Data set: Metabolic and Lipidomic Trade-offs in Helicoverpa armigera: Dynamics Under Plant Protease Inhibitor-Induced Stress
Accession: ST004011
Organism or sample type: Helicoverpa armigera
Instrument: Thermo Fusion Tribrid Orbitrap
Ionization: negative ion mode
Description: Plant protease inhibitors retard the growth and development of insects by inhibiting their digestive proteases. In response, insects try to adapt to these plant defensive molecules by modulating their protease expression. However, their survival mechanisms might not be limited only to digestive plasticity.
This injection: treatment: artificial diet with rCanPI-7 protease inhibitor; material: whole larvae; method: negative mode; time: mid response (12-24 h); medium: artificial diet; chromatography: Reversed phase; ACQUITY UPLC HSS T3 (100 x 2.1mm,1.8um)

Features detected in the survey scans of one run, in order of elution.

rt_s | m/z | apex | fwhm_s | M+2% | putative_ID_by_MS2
760 | 892.5671 | 1.5e5 | 32 | - |
760 | 957.7413 | 1.1e5 | 14 | - |
762 | 668.5847 | 5.7e5 | 14 | 10 | C40H78NO6-
764 | 832.6085 | 5.9e6 | 21 | 13 |
764 | 638.5741 | 2.1e6 | 14 | 10 |
764 | 901.5993 | 5.4e5 | 21 | - |
764 | 806.5929 | 4.3e5 | 18 | 13 |
764 | 833.6357 | 2.2e5 | 23 | - |
764 | 628.5449 | 1.3e5 | 16 | 33 |
766 | 798.6035 | 1.6e5 | 16 | - | PE 40:2, C45H86NO8P [M-H]-
769 | 900.5957 | 1.1e6 | 21 | - |
769 | 845.6392 | 3.8e5 | 18 | - |
769 | 902.6026 | 1.6e5 | 20 | 5 |
771 | 803.6299 | 2.2e6 | 18 | - | SM 38:1;O2, C43H87N2O6P [M+HCOO]-
771 | 968.5832 | 3.0e5 | 21 | 18 |
771 | 816.6139 | 2.5e5 | 18 | 13 | C44H86NO7P [M+HCOO]-
771 | 1036.5706 | 1.3e5 | 27 | 18 |
773 | 640.5895 | 1.1e6 | 14 | 10 | C39H78NO5-
773 | 670.6004 | 4.1e5 | 14 | 11 | C40H80NO6-
773 | 871.6167 | 3.8e5 | 20 | - | C45H89N2NaO10P-
773 | 939.6045 | 1.7e5 | 18 | - |
773 | 884.6397 | 1.3e5 | 20 | 16 | PC 40:3, C48H90NO8P [M+HCOO]-
775 | 682.6002 | 9.1e5 | 13 | 10 | C41H80NO6-
775 | 726.6266 | 4.8e5 | 14 | - | C43H84NO7-
775 | 749.5893 | 4.2e5 | 13 | 18 | C52H77O3-
777 | 652.5896 | 2.6e5 | 14 | 9 |
777 | 664.5896 | 2.1e5 | 13 | 8 | C41H78NO5-
777 | 637.5897 | 1.1e5 | 18 | - |
777 | 672.5715 | 9.8e4 | 16 | 29 |
780 | 959.7565 | 2.2e5 | 16 | - |
780 | 933.7412 | 1.1e5 | 14 | - |
782 | 858.6237 | 1.2e6 | 22 | 15 | PC 38:2, C46H88NO8P [M+HCOO]-
782 | 758.6078 | 4.9e5 | 14 | 14 |
782 | 926.6114 | 2.2e5 | 23 | 16 | C48H90NNaO12P-
784 | 782.6078 | 2.0e5 | 14 | - |
784 | 826.5953 | 9.9e4 | 14 | 11 |
787 | 684.6155 | 6.1e5 | 14 | 11 | C41H82NO6-
787 | 805.6412 | 3.5e5 | 33 | 15 | SM 38:0;O2, C43H89N2O6P [M+HCOO]-
787 | 654.6051 | 2.4e5 | 13 | 10 |
787 | 728.6423 | 1.2e5 | 13 | 11 | C43H86NO7-
787 | 495.4787 | 1.2e5 | 11 | - |
789 | 847.6551 | 3.3e5 | 16 | - |
789 | 674.5867 | 1.2e5 | 15 | 26 |
791 | 666.6050 | 4.2e5 | 13 | 10 | C41H80NO5-
795 | 846.6234 | 1.3e5 | 22 | 13 |
796 | 817.6448 | 1.8e5 | 20 | - | SM 39:1;O2, C44H89N2O6P [M+HCOO]-
798 | 961.7716 | 1.2e5 | 15 | 25 |
798 | 935.7564 | 1.0e5 | 13 | 18 |
800 | 668.6206 | 3.6e5 | 11 | 11 | C41H82NO5-
800 | 710.6313 | 1.3e5 | 24 | - | C43H84NO6-
800 | 387.1145 | 1.0e5 | 105 | - |
802 | 829.6447 | 1.8e5 | 18 | - | SM 40:2;O2, C45H89N2O6P [M+HCOO]-
804 | 293.1759 | 5.1e5 | 140 | - | C17H25O4-
811 | 520.9102 | 4.2e5 | 68 | - |
811 | 588.8977 | 3.2e5 | 67 | - |
813 | 724.8729 | 1.1e5 | 38 | - |
816 | 656.8854 | 1.8e5 | 54 | - |
818 | 578.8690 | 1.5e5 | 65 | 32 |
818 | 646.8566 | 1.0e5 | 53 | - |
820 | 510.8813 | 1.9e5 | 66 | 35 |
823 | 831.6601 | 1.5e5 | 21 | - |
825 | 860.6387 | 3.5e5 | 21 | 14 | PC 38:1, C46H90NO8P [M+HCOO]-
844 | 886.6543 | 1.4e5 | 26 | 17 | PC 40:2, C48H92NO8P [M+HCOO]-
849 | 248.9605 | 3.2e5 | 72 | - |
850 | 374.9065 | 1.8e5 | 65 | 32 |
853 | 452.9228 | 5.7e5 | 69 | - |
853 | 384.9353 | 5.4e5 | 71 | - |
853 | 442.8939 | 2.1e5 | 66 | - |
853 | 306.9191 | 1.9e5 | 63 | 32 |
853 | 238.9316 | 1.0e5 | 61 | 32 |
903 | 975.8057 | 1.1e5 | 12 | 25 |
966 | 432.8661 | 1.2e5 | 115 | - |
977 | 376.9044 | 1.1e5 | 138 | - |
985 | 500.8539 | 1.6e5 | 114 | - |
985 | 772.8047 | 1.2e5 | 100 | - |
985 | 570.8385 | 1.1e5 | 111 | - |
989 | 374.9073 | 3.3e5 | 134 | - |
994 | 636.8293 | 1.7e5 | 111 | - |
994 | 638.8262 | 1.1e5 | 100 | 15 |
996 | 502.8508 | 9.8e4 | 113 | - |
1011 | 568.8416 | 1.7e5 | 113 | - |
1012 | 308.9168 | 9.3e4 | 136 | - |
1021 | 510.8826 | 5.3e5 | 125 | - |
1021 | 442.8950 | 4.7e5 | 129 | - |
1021 | 704.8170 | 1.6e5 | 99 | - |
1028 | 706.8139 | 1.0e5 | 99 | - |
1032 | 580.8671 | 1.7e5 | 122 | - |
1032 | 444.8920 | 1.5e5 | 128 | - |
1039 | 238.9321 | 1.5e5 | 135 | - |
1041 | 306.9198 | 2.9e5 | 136 | - |
1052 | 716.8426 | 1.1e5 | 111 | - |
1054 | 646.8583 | 4.4e5 | 113 | - |
